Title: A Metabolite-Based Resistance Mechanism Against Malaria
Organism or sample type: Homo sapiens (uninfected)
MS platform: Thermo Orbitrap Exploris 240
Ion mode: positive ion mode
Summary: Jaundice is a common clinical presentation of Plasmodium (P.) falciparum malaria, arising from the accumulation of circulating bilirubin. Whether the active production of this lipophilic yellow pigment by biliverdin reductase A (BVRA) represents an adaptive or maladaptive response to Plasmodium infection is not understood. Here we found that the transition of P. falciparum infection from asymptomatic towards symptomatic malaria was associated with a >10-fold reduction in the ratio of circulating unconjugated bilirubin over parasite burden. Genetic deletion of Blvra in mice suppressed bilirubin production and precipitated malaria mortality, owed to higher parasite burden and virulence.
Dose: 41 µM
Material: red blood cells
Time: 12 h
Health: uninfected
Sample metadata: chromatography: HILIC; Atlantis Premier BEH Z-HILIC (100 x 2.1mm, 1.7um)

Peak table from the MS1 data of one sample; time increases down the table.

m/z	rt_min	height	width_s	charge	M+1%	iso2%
794.5772	14.29	7.6e4	9	-	-	-
891.4692	14.29	7.1e4	13	-	-	-
842.8335	14.29	7.0e4	16	-	-	-
797.7375	14.29	6.9e4	13	-	-	-
850.5588	14.29	6.3e4	12	-	-	-
793.7877	14.29	6.2e4	6	-	-	-
843.7784	14.30	2.0e5	5	-	-	-
797.6855	14.30	1.1e5	11	-	-	-
840.1658	14.30	7.9e4	5	-	-	-
850.4462	14.30	6.7e4	7	-	-	-
759.5517	14.32	1.3e5	14	-	-	-
842.4434	14.32	1.3e5	5	-	-	-
798.5266	14.32	1.1e5	5	-	-	-
885.7411	14.32	9.9e4	6	-	-	-
896.4677	14.32	9.0e4	20	-	-	-
896.6439	14.32	7.0e4	10	-	-	-
802.3660	14.32	5.8e4	8	-	-	-
759.6022	14.32	5.7e4	9	-	-	-
858.2259	14.32	5.2e4	6	3	130	-
842.5543	14.33	1.4e5	13	-	-	-
840.9447	14.33	1.3e5	6	1	53	-
799.7892	14.33	9.6e4	7	-	-	-
889.9995	14.33	8.8e4	9	-	-	-
688.5024	14.33	7.7e4	8	-	-	-
802.5252	14.33	7.4e4	10	-	-	-
858.1143	14.33	6.3e4	8	-	-	-
74.0971	14.35	3.7e5	7	-	-	-
793.9453	14.35	1.1e5	9	-	-	-
891.6460	14.35	1.0e5	14	-	-	-
796.4737	14.35	9.9e4	14	-	-	-
891.3540	14.35	9.5e4	6	-	-	-
888.9971	14.35	5.9e4	14	-	-	-
794.8949	14.35	5.6e4	8	-	-	-
779.7909	14.35	5.6e4	6	-	-	-
800.1563	14.35	5.3e4	17	-	-	-
794.9468	14.36	1.2e5	8	-	-	-
887.3492	14.36	1.0e5	8	-	-	-
839.1105	14.36	9.9e4	12	2	70	-
887.9380	14.36	7.6e4	11	-	-	-
794.5254	14.36	7.5e4	8	-	-	-
798.4212	14.36	7.2e4	13	-	-	-
887.1141	14.36	6.6e4	8	-	-	-
838.2746	14.36	5.9e4	6	-	-	-
798.9456	14.39	1.3e5	14	-	-	-
800.1028	14.39	9.0e4	7	-	-	-
843.3303	14.39	8.9e4	16	-	-	-
843.9999	14.39	7.5e4	21	-	-	-
894.2900	14.39	6.1e4	15	-	-	-
894.3495	14.39	5.7e4	10	-	-	-
897.9371	14.39	5.6e4	8	-	-	-
755.0493	14.39	5.4e4	7	-	-	-
888.9383	14.41	8.7e4	6	-	-	-
892.0581	14.41	8.2e4	6	-	-	-
799.4217	14.42	2.2e5	5	-	-	-
858.2808	14.42	1.4e5	9	-	-	-
721.0487	14.42	8.1e4	7	-	-	-
842.6119	14.44	1.4e5	6	-	-	-
796.1058	14.44	1.0e5	24	-	-	-
841.7790	14.46	2.1e5	5	1	48	-
896.7016	14.46	1.5e5	8	-	-	-
844.1080	14.46	1.2e5	11	-	-	-
891.4107	14.46	9.6e4	16	-	-	-
887.2321	14.46	8.4e4	29	-	-	-
837.2776	14.46	8.2e4	10	-	-	-
261.0366	14.46	8.0e4	20	-	-	-
758.1513	14.46	7.8e4	7	-	-	-
234.1444	14.46	6.4e4	4	-	-	-
844.3854	14.47	1.5e5	7	-	-	-
802.2605	14.47	1.3e5	7	-	-	-
839.1652	14.47	1.2e5	14	-	-	-
892.8790	14.47	1.1e5	11	-	-	-
839.0529	14.47	1.0e5	5	-	-	-
839.7202	14.47	9.2e4	11	-	-	-
888.6431	14.47	6.4e4	4	-	-	-
858.3375	14.47	6.2e4	6	-	-	-
887.4056	14.47	6.0e4	7	-	-	-
893.5288	14.49	1.7e5	5	-	-	-
844.6631	14.49	1.6e5	6	-	-	-
837.9411	14.49	1.4e5	6	-	-	-
838.3297	14.49	1.2e5	10	-	-	-
798.3148	14.49	1.1e5	10	-	-	-
793.9966	14.49	1.0e5	9	-	-	-
838.0526	14.49	1.0e5	18	-	-	-
889.5267	14.49	9.5e4	16	-	-	-
721.5259	14.49	8.5e4	11	-	-	-
888.4682	14.49	7.8e4	20	1	72	-
838.6081	14.49	7.7e4	6	-	-	-
794.1013	14.49	7.6e4	15	-	-	-
756.9514	14.49	7.4e4	6	-	-	-
839.4426	14.49	7.1e4	12	-	-	-
894.2311	14.49	6.8e4	6	-	-	-
850.1697	14.49	6.7e4	11	-	-	-
849.2757	14.50	6.6e4	8	-	-	-
759.6518	14.50	6.4e4	18	-	-	-
887.5860	14.50	6.3e4	10	-	-	-
723.4308	14.50	5.7e4	4	-	-	-
799.5802	14.52	1.9e5	10	-	-	-
796.7373	14.52	1.3e5	6	-	-	-
802.3652	14.52	1.3e5	7	-	-	-
688.5931	14.52	9.5e4	9	-	-	-
756.4993	14.52	6.7e4	20	-	-	-
889.4095	14.52	6.2e4	8	-	-	-
887.8796	14.52	6.1e4	13	-	-	-
896.7607	14.53	1.3e5	27	-	-	-
794.6296	14.53	1.2e5	20	-	-	-
800.2067	14.53	1.1e5	6	-	-	-
793.8926	14.53	8.9e4	16	-	-	-
794.6847	14.53	8.7e4	6	-	-	-
839.8322	14.53	8.1e4	10	-	-	-
893.6455	14.53	7.8e4	12	-	-	-
892.7044	14.53	5.8e4	13	-	-	-
850.3367	14.55	1.6e5	19	-	-	-
888.3524	14.55	1.4e5	5	-	-	-
779.4263	14.55	1.1e5	19	-	-	-
798.1578	14.55	1.1e5	12	-	-	-
892.9385	14.55	9.9e4	26	-	-	-
887.1151	14.55	8.9e4	10	-	-	-
887.2895	14.55	8.4e4	11	-	-	-
765.4032	14.55	6.9e4	9	-	-	-
843.2193	14.55	5.8e4	14	-	-	-
104.0704	14.55	5.4e4	135	-	-	-
796.7899	14.56	2.9e5	5	1	29	-
841.7792	14.56	1.9e5	9	-	-	-
799.5277	14.56	1.4e5	17	-	-	-
798.3683	14.56	1.1e5	5	-	-	-
813.2679	14.56	1.0e5	18	-	-	-
891.8811	14.56	9.8e4	26	-	-	-
779.7000	14.56	9.6e4	31	-	-	-
894.1725	14.56	9.2e4	23	-	-	-
794.0528	14.56	9.2e4	9	-	-	-
798.6319	14.56	8.4e4	7	-	-	-
802.1557	14.56	7.4e4	9	-	-	-
839.8888	14.56	7.0e4	14	-	-	-
797.4745	14.58	2.1e5	6	-	-	-
844.4958	14.58	1.8e5	11	-	-	-
841.9983	14.58	1.3e5	6	-	-	-
798.1045	14.58	1.2e5	27	-	-	-
893.4700	14.58	1.1e5	15	-	-	-
797.6835	14.58	9.1e4	6	-	-	-
837.1626	14.58	8.8e4	8	-	-	-
799.7359	14.58	7.3e4	10	-	-	-
885.4678	14.58	5.9e4	9	-	-	-
799.8909	14.59	1.5e5	8	-	-	-
842.1111	14.59	1.2e5	14	-	-	-
847.1634	14.59	6.7e4	20	-	-	-
795.5765	14.59	5.3e4	4	-	-	-
889.5870	14.61	1.4e5	11	-	-	-
888.2918	14.61	1.2e5	11	-	-	-
858.2260	14.61	7.2e4	12	-	-	-
887.9389	14.61	6.4e4	10	-	-	-
840.5547	14.63	2.2e5	13	-	-	-
893.3520	14.63	1.8e5	6	-	-	-
798.2098	14.63	1.3e5	11	-	-	-
840.8314	14.63	1.2e5	7	-	-	-
887.4102	14.63	1.0e5	6	-	-	-
842.8329	14.63	1.0e5	17	-	-	-
887.3499	14.63	9.7e4	7	-	-	-
846.5525	14.63	7.8e4	11	-	-	-
805.7405	14.63	7.6e4	10	-	-	-
857.7695	14.63	6.6e4	7	-	-	-
891.4702	14.64	1.2e5	7	-	-	-
844.8314	14.64	1.1e5	17	-	-	-
846.6076	14.64	1.0e5	22	-	-	-
844.0547	14.64	9.1e4	11	-	-	-
798.4739	14.64	8.8e4	20	-	-	-
245.2332	14.64	8.0e4	28	-	-	-
839.6102	14.64	7.5e4	16	-	-	-
759.2008	14.64	7.5e4	10	-	-	-
756.9504	14.64	7.3e4	5	-	-	-
796.6832	14.64	6.8e4	7	-	-	-
760.0986	14.64	6.4e4	10	-	-	-
793.8391	14.64	5.4e4	6	-	-	-
756.9996	14.66	2.0e5	5	-	-	-
798.9989	14.66	1.5e5	5	-	-	-
839.1638	14.66	1.2e5	9	-	-	-
802.2074	14.66	9.8e4	20	-	-	-
800.2616	14.66	9.5e4	22	-	-	-
756.6492	14.66	8.8e4	14	-	-	-
793.1033	14.66	8.6e4	6	-	-	-
796.7372	14.66	7.6e4	4	-	-	-
794.1569	14.66	6.2e4	6	-	-	-
805.7946	14.66	6.1e4	6	-	-	-
893.4120	14.67	2.3e5	6	-	-	-
794.3153	14.67	8.2e4	8	-	-	-
795.6326	14.67	7.4e4	12	-	-	-
723.2879	14.69	8.9e4	26	-	-	-
839.1105	14.69	7.6e4	13	-	-	-
794.3656	14.69	7.3e4	8	-	-	-
800.0507	14.70	1.8e5	10	-	-	-
892.1748	14.70	1.5e5	7	-	-	-
840.8876	14.70	1.1e5	16	-	-	-
846.6634	14.70	1.0e5	18	3	136	-
892.3511	14.70	9.4e4	17	-	-	-
837.8872	14.70	9.0e4	27	2	94	-
779.3347	14.70	8.3e4	9	-	-	-
848.9396	14.70	5.2e4	12	-	-	-
813.1624	14.72	1.1e5	13	-	-	-
797.8947	14.72	1.0e5	18	-	-	-
802.1022	14.72	8.6e4	20	-	-	-
837.0528	14.72	7.8e4	16	-	-	-
757.7521	14.72	6.8e4	9	-	-	-
840.2211	14.73	2.3e5	5	-	-	-
839.0541	14.73	1.5e5	11	-	-	-
892.2328	14.73	1.5e5	9	-	-	-
688.5474	14.73	1.3e5	7	-	-	-
795.3671	14.73	1.2e5	16	-	-	-
840.7781	14.73	9.7e4	7	-	-	-
779.7907	14.73	9.3e4	5	-	-	-
796.5780	14.73	9.0e4	6	-	-	-
837.8284	14.73	6.8e4	6	-	-	-
794.2077	14.73	6.2e4	13	-	-	-
842.6099	14.75	1.6e5	6	-	-	-
799.7354	14.75	1.5e5	7	-	-	-
794.6831	14.75	1.2e5	12	-	-	-
850.3909	14.75	1.1e5	11	-	-	-
858.1706	14.75	9.6e4	17	-	-	-
779.8826	14.75	7.7e4	13	-	-	-
795.0517	14.75	6.1e4	6	-	-	-
88.5679	14.75	5.6e4	19	-	-	-
721.3351	14.76	2.8e5	6	-	-	-
757.0507	14.76	2.4e5	11	-	-	-
721.0960	14.76	1.8e5	5	-	-	-
836.2735	14.76	1.5e5	7	-	-	-
797.6320	14.76	1.3e5	11	-	-	-
890.2932	14.76	1.2e5	33	-	-	-
795.4208	14.76	1.2e5	10	-	-	-
842.8885	14.76	1.0e5	22	-	-	-
796.4736	14.76	9.7e4	15	-	-	-
889.2914	14.76	6.8e4	10	-	-	-
88.5621	14.76	5.8e4	9	-	-	-
140.9955	14.76	5.6e4	89	-	-	-
889.7636	14.78	3.2e5	5	-	-	-
431.1018	14.78	2.8e5	7	-	-	-
891.7648	14.78	2.3e5	7	-	-	-
838.1635	14.78	2.1e5	4	2	73	-
847.0532	14.78	1.8e5	9	-	-	-
798.4207	14.78	1.8e5	17	-	-	-
842.7216	14.78	1.4e5	35	-	-	-
858.3365	14.78	1.2e5	6	-	-	-
888.9983	14.78	1.2e5	4	-	-	-
813.0566	14.78	1.2e5	11	-	-	-
723.2399	14.78	8.9e4	12	-	-	-
250.1773	14.78	7.1e4	18	-	-	-
805.6878	14.78	6.9e4	12	-	-	-
894.4680	14.78	6.6e4	7	-	-	-
427.0946	14.79	2.7e5	8	-	-	-
838.7199	14.79	1.8e5	7	2	56	-
794.8423	14.79	1.4e5	18	-	-	-
844.6623	14.79	1.4e5	6	-	-	-
887.1741	14.79	1.3e5	8	-	-	-
842.7777	14.79	1.2e5	12	-	-	-
802.3145	14.79	1.2e5	8	-	-	-
850.1123	14.79	1.1e5	21	-	-	-
840.0545	14.79	1.1e5	11	-	-	-
798.8921	14.79	9.0e4	4	-	-	-
848.7737	14.79	8.0e4	9	-	-	-
893.5854	14.79	7.8e4	25	-	-	-
890.2308	14.79	6.9e4	12	-	-	-
858.3929	14.79	6.6e4	13	-	-	-
837.3850	14.79	6.5e4	7	-	-	-
846.7198	14.81	2.4e5	7	-	-	-
893.2346	14.81	2.1e5	21	-	-	-
893.6444	14.81	1.3e5	9	-	-	-
887.8221	14.81	8.4e4	9	-	-	-
794.0505	14.81	8.4e4	6	-	-	-
894.3490	14.83	1.5e5	7	-	-	-
800.1025	14.83	1.5e5	21	-	-	-
842.9435	14.83	9.8e4	17	-	-	-
798.1046	14.83	8.6e4	17	-	-	-
186.2213	14.83	5.2e4	51	-	-	-
850.4481	14.84	1.5e5	29	-	-	-
303.8834	14.84	1.3e5	29	-	-	-
850.1673	14.84	1.3e5	10	-	-	-
494.8111	14.84	1.1e5	13	-	-	-
887.3499	14.84	1.1e5	6	-	-	-
798.2626	14.84	1.0e5	42	-	-	-
838.4972	14.84	8.8e4	16	-	-	-
885.4082	14.84	6.2e4	9	-	-	-
845.1632	14.84	6.0e4	9	-	-	-
896.9966	14.86	1.2e5	4	-	-	-
894.4076	14.86	7.4e4	11	-	-	-
850.3361	14.87	1.9e5	11	-	-	-
796.7384	14.87	1.6e5	15	-	-	-
798.9992	14.87	1.1e5	9	-	-	-
889.1755	14.87	1.0e5	12	-	-	-
793.1026	14.87	8.0e4	9	-	-	-
896.9379	14.87	6.9e4	8	-	-	-
688.4111	14.87	6.8e4	9	-	-	-
794.8944	14.89	1.7e5	7	-	-	-
759.1509	14.89	1.5e5	17	-	-	-
891.8809	14.89	1.4e5	11	-	-	-
840.8333	14.89	1.4e5	8	-	-	-
838.6652	14.89	1.3e5	13	-	-	-
755.1488	14.89	1.2e5	7	-	-	-
889.0569	14.89	1.1e5	16	-	-	-
838.0528	14.89	1.1e5	9	-	-	-
755.0002	14.89	1.0e5	10	-	-	-
894.2911	14.89	9.7e4	13	-	-	-
800.3117	14.89	8.5e4	11	-	-	-
845.8850	14.89	6.0e4	8	-	-	-
88.5738	14.89	5.5e4	22	-	-	-
892.8794	14.90	1.8e5	9	-	-	-
799.7874	14.90	1.4e5	9	-	-	-
887.9384	14.90	1.3e5	7	-	-	-
840.7776	14.90	1.3e5	6	-	-	-
839.3874	14.90	1.0e5	11	2	110	-
798.6334	14.90	9.8e4	9	-	-	-
800.2082	14.90	9.5e4	14	-	-	-
843.0547	14.90	9.2e4	26	-	-	-
212.0428	14.90	8.1e4	42	-	-	-
888.7011	14.90	7.1e4	6	-	-	-
841.9998	14.92	1.5e5	20	-	-	-
797.8436	14.92	1.0e5	8	-	-	-
837.3304	14.92	9.5e4	15	-	-	-
889.4689	14.92	6.6e4	5	-	-	-
190.9792	14.92	5.3e4	7	-	-	-
844.1070	14.93	1.9e5	6	-	-	-
846.0533	14.93	1.3e5	9	-	-	-
757.7025	14.93	9.7e4	16	-	-	-
843.2198	14.93	9.4e4	19	-	-	-
886.3493	14.93	6.8e4	8	-	-	-
797.6844	14.95	1.6e5	6	-	-	-
891.4110	14.95	1.3e5	13	-	-	-
887.5278	14.95	7.5e4	11	-	-	-
125.9860	14.96	3.6e5	243	-	-	-
896.5850	14.96	2.0e5	4	-	-	-
838.2772	14.96	1.4e5	17	-	-	-
813.1623	14.96	1.2e5	16	-	-	-
839.4989	14.96	1.2e5	18	-	-	-
886.7027	14.96	1.1e5	8	-	-	-
795.9470	14.96	1.1e5	9	-	-	-
842.8321	14.96	1.1e5	7	-	-	-
858.4481	14.96	9.0e4	7	-	-	-
837.1087	14.96	7.1e4	20	-	-	-
143.9966	14.96	5.9e4	73	-	-	-
795.9993	14.98	1.2e5	18	-	-	-
688.5022	14.98	9.5e4	15	-	-	-
843.1105	14.98	8.5e4	17	-	-	-
797.8952	14.99	2.2e5	6	-	-	-
799.6848	14.99	1.9e5	15	-	-	-
896.7021	14.99	1.4e5	9	-	-	-
888.9987	14.99	1.4e5	5	-	-	-
798.7898	14.99	1.3e5	6	-	-	-
894.5860	14.99	1.1e5	5	-	-	-
890.2355	14.99	8.9e4	5	-	-	-
723.1922	14.99	8.5e4	9	-	-	-
721.3352	15.01	3.0e5	7	-	-	-
797.5801	15.01	1.7e5	21	-	-	-
760.0965	15.01	1.5e5	7	-	-	-
840.7775	15.01	1.3e5	11	-	-	-
794.5791	15.01	1.3e5	12	-	-	-
250.1773	15.01	6.0e4	17	-	-	-
796.0534	15.02	1.8e5	3	-	-	-
890.1163	15.02	1.8e5	7	-	-	-
794.1561	15.02	1.4e5	13	-	-	-
793.8926	15.02	1.1e5	14	-	-	-
885.5206	15.02	8.7e4	21	-	-	-
847.1633	15.02	8.2e4	12	-	-	-
759.5525	15.04	3.6e5	4	-	-	-
759.4519	15.04	2.8e5	12	-	-	-
896.3486	15.04	2.2e5	15	-	-	-
896.6435	15.04	1.6e5	17	-	-	-
800.1553	15.04	1.3e5	23	-	-	-
887.8803	15.04	1.3e5	7	-	-	-
798.9460	15.04	1.2e5	6	-	-	-
795.4218	15.04	1.1e5	8	-	-	-
887.4080	15.04	1.1e5	22	-	-	-
758.4501	15.04	1.1e5	13	-	-	-
844.8307	15.04	9.0e4	21	3	76	-
888.9382	15.04	8.6e4	6	-	-	-
894.2323	15.05	2.1e5	6	-	-	-
839.6104	15.05	1.5e5	21	-	-	-
892.4698	15.05	7.3e4	7	-	-	-
892.2924	15.07	1.8e5	7	-	-	-
841.8890	15.07	1.7e5	9	-	-	-
888.4095	15.07	1.6e5	6	-	-	-
721.0968	15.07	1.6e5	27	-	-	-
793.3134	15.07	1.5e5	6	-	-	-
796.5257	15.07	1.2e5	14	-	-	-
888.4673	15.07	9.3e4	20	-	-	-
849.3298	15.07	8.4e4	9	-	-	-
797.6329	15.07	6.9e4	4	-	-	-
893.3537	15.09	2.5e5	6	-	-	-
843.2754	15.09	1.6e5	8	-	-	-
805.6346	15.09	1.2e5	34	-	-	-
857.8705	15.09	1.1e5	9	-	-	-
800.4206	15.09	1.1e5	6	-	-	-
846.5503	15.09	9.6e4	17	-	-	-
850.1116	15.09	8.7e4	9	-	-	-
896.1706	15.09	6.9e4	8	-	-	-
98.9614	15.09	5.4e4	6	-	-	-
850.5045	15.10	2.2e5	4	-	-	-
837.9967	15.10	1.8e5	22	-	-	-
844.7749	15.10	1.6e5	10	-	-	-
839.3335	15.10	1.4e5	10	-	-	-
802.5249	15.10	1.3e5	16	-	-	-
893.6426	15.10	1.1e5	16	-	-	-
796.6844	15.10	1.0e5	9	-	-	-
98.9679	15.10	7.2e4	23	-	-	-
116.1068	15.10	7.1e4	12	-	-	-
